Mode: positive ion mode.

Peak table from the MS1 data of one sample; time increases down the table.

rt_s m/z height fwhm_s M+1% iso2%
248 861.202 3.6e3 3 - -
248 194.152 5.6e3 2 - -
248 299.110 4.6e3 2 - -
249 236.999 3.3e3 4 - -
250 808.581 4.1e3 4 - -
250 375.234 4.1e3 2 - -
251 810.591 3.0e3 2 - -
251 858.270 4.2e3 3 - -
251 760.585 6.5e3 4 - -
252 213.145 3.1e3 2 - -
253 487.154 3.4e3 2 - -
253 357.137 3.8e3 3 - -
253 759.580 2.9e3 4 - -
253 784.589 2.9e3 3 - -
253 261.110 3.9e3 2 - -
254 226.178 4.8e3 1 - -
254 255.942 8.0e3 3 - -
254 266.174 6.1e3 2 - -
255 946.313 3.4e3 3 - -
256 247.244 1.6e4 2 - -
256 929.313 9.6e3 3 - -
256 851.952 8.7e3 3 - -
256 929.038 1.1e4 3 - -
256 929.219 1.1e4 4 - -
256 470.135 6.8e3 2 - -
256 472.133 5.4e3 2 - -
256 867.205 4.7e3 4 - -
257 479.142 2.3e4 4 19 105
257 439.161 5.5e3 3 - -
257 800.646 3.4e3 3 - -
257 88.020 3.2e3 2 - -
257 759.571 3.0e3 9 - -
257 851.872 8.7e3 2 - -
257 272.936 5.9e3 2 - -
257 786.417 5.7e3 4 - -
258 202.215 6.9e3 2 - -
258 868.955 4.9e3 4 - -
258 292.073 3.0e3 4 - -
259 290.074 7.2e3 5 - -
259 353.228 4.9e3 3 - -
259 126.990 2.9e3 3 - -
260 929.039 5.7e3 4 - -
260 918.220 1.0e4 4 - -
260 918.401 9.2e3 5 - -
260 841.868 7.1e3 3 - -
260 760.581 6.4e3 23 48 -
261 199.180 2.3e4 3 11 -
261 262.236 9.8e3 3 - -
261 842.120 3.6e3 3 - -
261 852.039 3.5e3 3 - -
262 950.563 4.0e3 3 - -
263 893.469 3.2e3 4 - -
263 765.972 3.1e3 4 - -
263 765.836 3.7e3 2 - -
264 255.942 8.8e3 8 - -
264 194.153 6.7e3 14 - -
264 766.118 3.9e3 4 - -
264 766.268 3.5e3 2 - -
264 226.215 3.0e3 2 - -
264 918.495 2.9e3 5 - -
265 246.151 1.1e4 4 - -
265 216.098 4.1e3 3 - -
266 759.565 3.1e3 2 - -
266 210.183 2.9e3 2 - -
268 627.532 3.7e3 32 - -
268 282.907 3.0e3 6 - -
270 257.975 3.2e3 25 - -
271 316.056 1.3e4 2 - -
271 198.941 1.3e4 1 - -
271 273.955 5.9e3 21 - -
271 255.942 1.1e4 9 - -
272 353.146 3.1e3 2 - -
272 181.122 3.0e3 3 - -
274 557.220 8.3e3 2 - -
275 786.597 3.1e3 17 - -
276 287.173 5.0e3 3 - -
277 255.945 1.0e4 5 - -
277 367.135 4.7e3 3 - -
277 301.076 3.8e3 35 - -
278 126.989 4.0e3 18 - -
279 250.177 9.8e3 7 - -
280 279.092 9.7e3 179 19 -
281 126.993 3.7e3 3 - -
281 282.907 3.0e3 5 - -
282 271.188 9.6e3 4 13 -
282 208.943 5.2e3 176 - -
282 282.903 3.1e3 2 - -
283 177.952 3.4e3 41 - -
283 247.176 4.5e3 2 - -
283 223.063 3.5e3 3 - -
283 259.120 5.0e3 2 - -
284 259.124 3.9e3 3 - -
284 292.153 1.6e4 3 14 -
284 761.594 2.9e3 3 - -
285 156.040 7.6e3 287 - -
285 165.045 5.6e3 257 - -
285 786.604 3.2e3 2 - -
285 790.551 3.1e3 5 - -
285 218.974 2.9e3 22 - -
286 760.579 4.8e3 7 - -
286 236.999 4.7e3 63 - -
286 256.954 3.3e3 17 - -
286 255.010 3.0e3 13 - -
286 257.975 2.8e3 18 - -
286 126.989 4.5e3 10 - -
287 239.966 6.9e3 17 - -
287 359.289 3.9e3 2 - -
287 260.166 3.1e3 3 - -
288 255.945 1.0e4 2 - -
288 760.586 5.6e3 41 58 -
289 130.966 2.4e4 30 - -
289 255.942 1.1e4 3 - -
289 272.933 7.8e3 52 - -
290 353.156 1.6e4 3 14 -
291 265.106 5.6e3 2 - -
292 365.278 9.1e3 2 19 -
292 343.294 4.6e3 3 - -
292 282.903 3.1e3 9 - -
293 255.945 1.1e4 3 - -
294 350.141 3.0e3 3 - -
295 177.952 3.6e3 14 - -
295 301.286 3.2e3 2 - -
295 273.955 3.2e3 12 - -
295 256.954 3.0e3 11 - -
296 219.896 3.4e3 60 - -
296 82.014 5.0e3 130 - -
297 126.992 4.1e3 3 - -
298 344.219 6.1e3 3 - -
298 614.181 4.8e3 3 40 -
299 225.908 3.1e3 2 - -
299 288.287 1.3e4 4 17 -
299 385.304 4.3e3 2 - -
299 288.291 1.2e4 6 17 -
299 255.942 1.1e4 6 - -
300 239.966 7.4e3 12 - -
300 282.907 3.2e3 9 - -
301 241.982 1.7e4 2 - -
301 231.907 7.9e3 49 - -
301 151.035 7.3e3 80 - -
301 280.097 4.3e3 2 - -
301 229.143 3.3e3 5 - -
301 257.975 3.1e3 16 - -
301 255.945 1.2e4 3 - -
301 254.249 7.3e3 3 - -
301 273.955 3.2e3 39 - -
302 272.257 1.1e4 3 - -
302 184.002 1.1e4 112 - -
303 199.186 4.5e3 8 - -
303 158.960 9.0e3 109 - -
304 255.942 1.1e4 4 - -
305 123.040 1.1e4 275 - -
306 318.106 1.2e4 4 15 50
306 218.151 5.4e3 61 - -
306 495.228 3.4e3 3 - -
307 129.979 3.5e3 107 - -
307 225.911 2.9e3 3 - -
307 282.907 3.6e3 3 - -
307 219.896 3.2e3 43 - -
309 816.447 3.9e3 5 90 -
309 214.252 1.8e4 3 - -
309 816.276 3.0e3 4 144 -
310 348.990 5.5e3 4 - -
310 350.987 5.1e3 4 - -
310 979.727 3.5e3 4 - -
310 327.009 3.1e3 4 - -
310 329.004 2.9e3 3 - -
311 388.304 2.9e3 4 - -
311 327.178 1.3e4 3 15 -
311 419.241 6.5e3 2 - -
312 256.299 6.4e3 2 - -
312 272.933 8.0e3 37 - -
312 288.287 3.6e3 2 - -
312 282.903 3.1e3 3 - -
312 289.104 3.0e3 3 - -
312 229.139 3.0e3 17 - -
313 255.942 1.1e4 6 - -
313 228.267 4.7e3 3 - -
313 231.250 4.8e3 2 - -
314 344.279 5.9e3 2 - -
314 282.907 3.2e3 5 - -
314 185.114 6.1e3 99 - -
315 255.945 1.1e4 11 - -
316 238.216 5.5e3 3 - -
316 236.999 4.0e3 62 - -
317 239.966 7.8e3 23 - -
317 839.461 4.8e3 3 - -
317 839.661 4.2e3 3 - -
317 839.267 4.0e3 3 - -
317 847.052 3.0e3 4 - -
317 228.242 7.9e3 3 - -
317 839.869 3.0e3 3 - -
317 846.852 2.8e3 2 - -
318 627.540 3.5e3 2 - -
319 73.531 3.9e3 112 - -
319 281.264 7.7e3 3 - -
319 298.273 7.3e3 2 23 -
319 320.255 3.3e3 2 - -
320 324.235 1.4e4 3 17 -
320 301.075 3.5e3 25 - -
321 168.029 3.6e3 2 - -
322 225.911 3.5e3 21 - -
322 168.025 3.5e3 10 - -
323 255.945 1.1e4 2 - -
323 232.927 6.5e3 244 - -
323 282.907 3.3e3 5 - -
323 282.903 3.4e3 5 - -
323 134.117 4.5e3 119 - -
324 286.272 8.6e3 2 - -
324 437.193 2.4e4 3 22 -
324 453.169 7.4e3 3 21 -
324 415.211 7.1e3 3 28 -
324 514.316 3.1e3 3 - -
325 460.267 1.6e4 2 26 -
326 429.368 1.8e4 3 25 -
326 346.198 1.6e4 3 19 -
326 268.261 1.0e4 2 21 -
326 147.035 3.3e3 120 - -
327 247.115 3.4e3 2 - -
327 325.139 1.4e4 3 15 -
327 159.076 1.3e4 2 - -
327 307.127 1.3e4 3 14 -
327 238.611 1.1e4 3 23 -
327 482.324 9.5e3 3 28 -
327 521.218 8.0e3 3 29 -
327 230.122 7.4e3 2 43 -
327 459.635 6.6e3 2 - -
327 538.210 4.2e3 2 25 -
327 381.201 3.0e3 3 - -
328 370.356 4.1e3 20 - -
328 282.903 3.6e3 3 - -
328 288.200 8.8e3 3 16 -
329 395.327 3.1e3 3 - -
329 761.581 2.8e3 2 - -
329 337.233 5.3e3 4 - -
329 215.092 5.0e3 67 - -
329 293.209 5.6e3 3 - -
329 253.633 4.8e3 2 - -
329 268.261 3.1e3 3 - -
330 468.309 1.8e4 3 21 -
330 457.230 6.9e3 3 30 -
330 282.907 3.4e3 4 - -
331 362.891 2.4e4 2 - -
331 188.918 7.2e3 1 - -
331 231.907 5.5e3 19 - -
331 100.111 3.0e3 1 - -
331 167.011 1.6e4 112 - -
331 539.207 9.4e3 3 19 -
331 239.966 7.7e3 12 - -
331 603.535 3.6e3 119 - -
331 256.954 3.1e3 37 - -
331 282.281 5.7e3 3 - -
331 218.151 4.1e3 29 - -
331 167.548 3.8e3 106 - -
332 300.289 9.9e3 3 24 -
332 340.284 3.2e3 2 - -
332 258.278 6.0e3 3 - -
332 531.271 4.3e3 3 - -
332 282.903 3.4e3 4 - -
332 229.139 3.3e3 40 - -
333 272.200 2.0e4 2 17 -
334 370.357 5.2e3 2 - -
334 459.378 4.9e3 3 31 -
334 288.200 1.1e4 3 15 -
334 370.352 4.8e3 7 - -
334 126.990 4.2e3 17 - -
335 401.372 3.7e3 3 - -
335 627.533 4.2e3 57 - -
335 237.002 3.5e3 3 - -
335 272.933 7.4e3 10 - -
335 225.911 3.5e3 7 - -
335 455.384 7.0e3 3 25 -
336 426.259 6.1e3 2 20 -
337 382.315 1.2e4 3 20 -
337 175.132 6.6e3 3 - -
337 149.060 3.9e3 2 - -
337 490.289 2.6e4 3 21 -
337 552.260 1.4e4 3 28 6
337 468.529 1.1e4 2 - -
337 262.637 9.1e3 3 - -
337 295.607 7.5e3 3 - -
337 569.249 3.8e3 3 31 -
337 450.299 3.5e3 3 - -
338 492.307 8.5e3 3 29 -
338 263.201 1.9e4 3 - -
340 452.275 4.7e3 3 - -
340 518.324 2.0e4 3 23 -
340 239.966 7.9e3 5 - -
340 500.275 2.9e3 3 - -
340 165.989 2.9e3 10 - -
340 312.289 4.2e3 3 22 -
341 266.641 1.0e4 5 - -
341 350.254 4.9e3 5 27 -
341 282.907 3.5e3 8 - -
341 384.294 3.0e3 3 25 -
341 542.323 9.1e3 2 32 -
342 225.911 3.7e3 20 - -
342 257.975 2.9e3 34 - -
342 255.945 1.2e4 32 - -
343 112.978 1.2e4 125 - -
343 476.277 2.9e3 3 - -
343 322.272 1.5e4 3 18 -
343 284.292 1.4e4 3 15 -
343 252.269 8.5e3 2 - -
344 231.907 4.7e3 19 - -
344 384.245 3.3e3 2 - -
344 118.064 1.4e4 105 - -
344 264.268 5.9e3 3 - -
344 149.059 2.1e4 3 9 -
344 273.169 3.4e3 3 - -
344 256.954 3.1e3 18 - -
345 337.274 3.6e3 3 34 -
346 512.333 8.2e3 3 22 -
346 358.168 5.6e3 3 - -
346 363.146 4.0e3 3 - -
346 410.266 3.7e3 3 26 -
346 447.180 8.4e3 3 18 -
346 490.223 6.6e3 3 28 -
346 474.258 6.2e3 3 - -
346 311.257 5.0e3 3 - -
346 434.267 4.6e3 3 - -
346 396.302 4.2e3 2 - -
347 374.317 1.8e4 3 24 -
347 282.903 3.3e3 6 - -
347 325.198 3.0e3 3 - -
347 396.296 4.3e3 3 - -
347 242.282 1.2e4 3 - -
348 308.615 1.4e4 4 - -
348 258.650 9.9e3 3 41 -
348 595.265 8.3e3 4 24 -
348 300.626 5.8e3 4 26 -
348 513.299 5.8e3 2 56 -
348 476.313 5.7e3 4 - -
348 457.231 3.8e3 3 - -
348 562.299 3.7e3 4 38 -
348 267.648 6.3e3 2 - -
348 370.356 5.1e3 14 - -
348 532.274 4.7e3 3 - -
348 317.110 4.3e3 4 - -
348 790.555 3.0e3 44 - -
348 398.317 3.8e3 3 - -
349 260.641 3.7e3 3 - -
350 304.299 1.9e4 3 21 -
350 482.324 1.4e4 3 21 -
350 258.278 1.0e4 3 18 -
350 277.236 1.7e4 3 17 -
350 322.295 9.8e3 3 20 -
350 518.324 4.6e3 2 27 -
350 309.119 3.0e3 6 - -
351 239.966 6.8e3 13 19 -
351 272.936 6.1e3 2 - -
351 315.192 4.5e3 3 - -
351 366.321 3.8e3 3 - -
351 325.197 3.5e3 3 - -
351 761.587 3.0e3 25 - -
352 321.261 1.8e4 2 - -
352 511.157 1.1e4 3 26 -
352 527.131 6.9e3 3 24 -
352 256.299 5.0e3 3 - -
352 126.989 3.9e3 32 - -
352 282.907 3.1e3 5 - -
352 284.295 2.0e4 3 17 -
352 330.300 6.8e3 3 21 -
353 478.293 1.7e4 3 25 5
353 275.644 9.5e3 8 34 -
353 337.271 8.0e3 3 - -
353 355.209 6.7e3 3 16 -
353 267.645 4.0e3 4 - -
353 473.196 3.0e3 4 - -
353 415.352 1.5e4 3 20 -
353 526.296 5.5e3 3 25 -
354 200.203 2.8e3 3 - -
354 502.293 1.8e4 3 25 -
354 568.335 7.7e3 3 - -
354 361.272 7.4e3 6 26 -
354 621.282 4.6e3 3 27 -
354 497.198 3.3e3 3 - -
354 604.293 1.1e4 3 31 -
354 520.575 7.1e3 2 - -
354 321.623 6.9e3 3 - -
354 568.342 6.4e3 3 - -
354 319.193 5.0e3 3 - -
354 313.636 3.1e3 3 - -
355 271.660 6.5e3 4 - -
355 291.646 9.3e3 3 36 -
355 566.320 4.2e3 2 33 -
356 291.196 5.7e3 2 - -
356 151.035 4.5e3 23 - -
356 125.084 3.1e3 13 - -
356 440.274 5.6e3 3 - -
356 165.988 3.3e3 16 - -
357 229.139 3.0e3 4 - -
357 442.353 1.3e4 4 23 8
357 282.907 3.2e3 5 - -
357 504.305 1.9e4 5 21 -
357 566.276 8.6e3 3 27 -
357 302.616 5.0e3 3 34 -
357 482.551 5.0e3 2 - -
357 583.266 2.9e3 3 33 -
357 301.216 2.9e3 3 - -
358 269.643 5.8e3 2 - -
